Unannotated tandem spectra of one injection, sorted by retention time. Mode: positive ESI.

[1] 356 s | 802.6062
[(184.0738) 139 / (219.1728) 32 / (619.4693) 145 / (743.4641) 151 / (744.5550) 999]

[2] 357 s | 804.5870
[(146.9816) 72 / (184.0720) 86 / (599.5010) 158 / (621.4858) 787 / (745.4777) 999 / (746.5589) 134 / (801.9870) 46]

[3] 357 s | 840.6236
[(184.0726) 103 / (782.5675) 999 / (840.6160) 288]

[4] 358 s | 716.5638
[(184.0724) 146 / (236.2386) 8 / (264.2672) 47 / (518.4935) 64 / (520.5016) 8 / (536.5038) 101 / (554.5096) 12 / (573.4832) 31 / (574.4932) 52 / (575.4948) 331 / (698.5576) 201 / (716.5549) 999]

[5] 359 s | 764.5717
[(184.0733) 167 / (337.2751) 68 / (623.5031) 999 / (706.5419) 271]

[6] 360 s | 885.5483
[(184.0737) 23 / (262.0558) 18 / (283.0241) 41 / (603.5277) 120 / (606.5638) 28 / (784.5544) 42 / (885.5505) 999]

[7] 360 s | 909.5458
[(184.0756) 67 / (283.0177) 71 / (594.5014) 68 / (794.5923) 99 / (807.5613) 20 / (807.5945) 60 / (808.5824) 255 / (809.5560) 20 / (849.5345) 92 / (851.5550) 20 / (851.5910) 158 / (909.5548) 999]

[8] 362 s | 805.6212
[(124.9985) 6 / (184.0730) 276 / (600.5043) 7 / (621.4813) 11 / (622.4894) 49 / (732.5521) 7 / (745.4742) 11 / (746.4844) 63 / (782.5685) 27 / (783.5790) 7 / (804.0029) 8 / (805.6155) 999]

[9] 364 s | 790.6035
[(184.0734) 177 / (605.5440) 23 / (649.5204) 58 / (732.5540) 999]

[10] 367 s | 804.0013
[(146.9821) 30 / (184.0739) 746 / (185.0777) 91 / (599.5042) 47 / (621.4855) 595 / (745.4783) 646 / (782.5665) 898 / (783.5720) 999 / (784.5797) 402]

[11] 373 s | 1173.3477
[(184.0675) 43 / (490.2369) 23 / (599.4996) 26 / (621.4919) 35 / (622.4880) 35 / (625.4884) 35 / (721.4939) 47 / (758.5677) 193 / (758.6012) 51 / (759.5453) 51 / (759.5773) 80 / (759.6063) 118 / (760.5622) 77 / (780.5350) 242 / (780.5637) 142 / (781.5612) 294 / (782.5704) 999 / (783.5557) 147 / (783.5828) 115 / (784.5735) 130 / (784.5912) 69 / (804.4984) 30 / (804.5571) 412 / (805.5583) 509 / (806.5593) 55 / (830.5521) 28 / (1173.3567) 291]

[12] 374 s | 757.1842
[(184.0726) 999 / (185.0767) 99 / (496.3402) 24 / (755.1427) 51]

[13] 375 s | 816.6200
[(184.0727) 120 / (758.5699) 999 / (816.6151) 258]

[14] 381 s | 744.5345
[(184.0728) 999 / (185.0750) 133 / (314.2752) 32 / (316.2780) 26 / (575.4993) 80 / (575.5278) 25 / (601.5090) 177 / (602.5141) 124 / (603.5181) 509 / (726.6117) 53 / (742.1959) 22 / (744.5258) 485]

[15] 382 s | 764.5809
[(579.5349) 999 / (623.5018) 249]

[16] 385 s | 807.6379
[(146.9808) 58 / (184.0730) 999 / (185.0764) 48 / (602.5225) 121 / (623.4991) 101 / (624.5035) 660 / (747.4905) 83 / (748.4946) 865 / (784.5852) 83]

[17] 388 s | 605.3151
[(117.0087) 47 / (291.1158) 7 / (347.1732) 10 / (403.2355) 13 / (441.3029) 9 / (575.3032) 311 / (605.3155) 999]

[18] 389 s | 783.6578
[(124.9993) 27 / (184.0726) 999 / (185.0754) 120 / (766.5734) 22 / (781.0709) 24]

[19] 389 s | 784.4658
[(86.0974) 38 / (124.9999) 86 / (184.0725) 999 / (184.8553) 24 / (184.9622) 56 / (185.1679) 25 / (496.3391) 71 / (528.3438) 31 / (601.5182) 30 / (782.0833) 200]

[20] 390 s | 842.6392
[(184.0725) 111 / (784.5847) 999 / (842.6308) 265]

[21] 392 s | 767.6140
[(184.0729) 637 / (185.0759) 128 / (339.2906) 33 / (340.2911) 37 / (527.3301) 28 / (625.5140) 84 / (626.5226) 999 / (765.1257) 33]

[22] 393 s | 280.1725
[(121.0281) 63 / (122.0324) 45 / (149.0231) 999 / (150.0264) 974 / (205.0852) 47 / (206.0895) 141]

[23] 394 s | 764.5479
[(184.0733) 26 / (579.5352) 822 / (623.5046) 105 / (705.4833) 61 / (764.5508) 999]

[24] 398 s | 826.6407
[(184.0732) 176 / (185.0741) 13 / (627.5292) 6 / (646.6145) 8 / (725.5190) 14 / (725.5496) 19 / (766.5698) 6 / (766.6172) 32 / (768.5926) 312 / (808.6042) 7 / (826.6458) 999]

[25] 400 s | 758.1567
[(124.9997) 24 / (184.0730) 999 / (185.0758) 90 / (740.6152) 26]

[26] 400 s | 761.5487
[(86.0979) 48 / (124.9998) 107 / (166.0627) 20 / (184.0727) 999 / (184.8566) 62 / (184.9619) 64 / (185.0748) 408 / (496.3399) 42 / (497.3439) 56 / (505.3481) 23 / (578.5213) 36 / (759.1616) 232]

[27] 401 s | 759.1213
[(124.9991) 26 / (184.0730) 999 / (185.0761) 172 / (186.0780) 25]

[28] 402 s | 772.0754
[(125.0002) 28 / (184.0729) 999 / (185.0768) 124 / (186.0773) 25 / (599.5035) 34 / (723.4944) 45 / (724.4961) 28 / (729.4857) 22 / (760.5854) 308 / (761.5893) 268 / (762.5910) 28 / (772.0766) 80]

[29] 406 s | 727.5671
[(337.2732) 237 / (338.2770) 226 / (390.2790) 161 / (391.2813) 130 / (461.2869) 25 / (585.5229) 61 / (586.5269) 999]

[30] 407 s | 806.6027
[(184.0734) 173 / (786.5962) 136 / (806.5932) 999]

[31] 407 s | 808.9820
[(124.9992) 21 / (184.0734) 999 / (603.5394) 35 / (625.5153) 148 / (626.5267) 38 / (749.5051) 196 / (750.5187) 56 / (786.6035) 51 / (787.6049) 35 / (788.6066) 32 / (789.6188) 22 / (791.6419) 48]

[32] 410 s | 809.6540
[(125.0003) 7 / (184.0731) 351 / (626.5190) 26 / (750.5114) 38 / (786.6021) 19 / (791.6458) 16 / (809.6473) 999]

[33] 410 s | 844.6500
[(184.0729) 125 / (786.6003) 999 / (844.6391) 337]

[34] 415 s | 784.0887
[(184.0730) 999 / (185.0764) 53]

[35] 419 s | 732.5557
[(184.0731) 162 / (591.5327) 331 / (732.5602) 999]

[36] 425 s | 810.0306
[(184.0726) 999]

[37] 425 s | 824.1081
[(184.0723) 999 / (185.0749) 65 / (812.6107) 54 / (813.6177) 53 / (821.9990) 21 / (824.1042) 25]

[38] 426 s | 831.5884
[(184.0725) 510 / (185.0735) 64 / (186.0749) 28 / (467.3612) 307 / (506.3730) 33 / (528.3412) 51 / (534.5079) 29 / (535.5295) 77 / (552.5204) 22 / (553.5245) 31 / (553.5594) 22 / (629.5451) 19 / (629.5681) 28 / (689.4656) 20 / (772.5307) 31 / (772.5641) 17 / (772.6052) 59 / (773.6226) 758 / (813.6547) 42 / (813.6969) 26 / (831.5934) 999]

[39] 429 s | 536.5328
[(252.2688) 5 / (253.2679) 33 / (254.2770) 15 / (264.2657) 114 / (265.2710) 214 / (266.2733) 86 / (270.2744) 7 / (281.0522) 17 / (282.2814) 26 / (283.2761) 23 / (284.2871) 15 / (503.0994) 7 / (518.5139) 69 / (518.5586) 15 / (536.5293) 999]

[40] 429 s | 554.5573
[(253.2688) 25 / (264.2688) 183 / (265.2715) 310 / (266.2751) 163 / (282.2791) 25 / (283.2821) 58 / (506.5255) 21 / (518.5226) 94 / (536.5326) 999]

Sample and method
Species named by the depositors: Homo sapiens
Neuropathy: Neuropathy
Clinical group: Pre-diabetic
Method: reversed-phase LC-MS QTOF positive mode
Title: Metabolomics Workbench ST000744 - GNPS - Metabolomics of intensive weight management clinic (IWMC) weight loss
Repository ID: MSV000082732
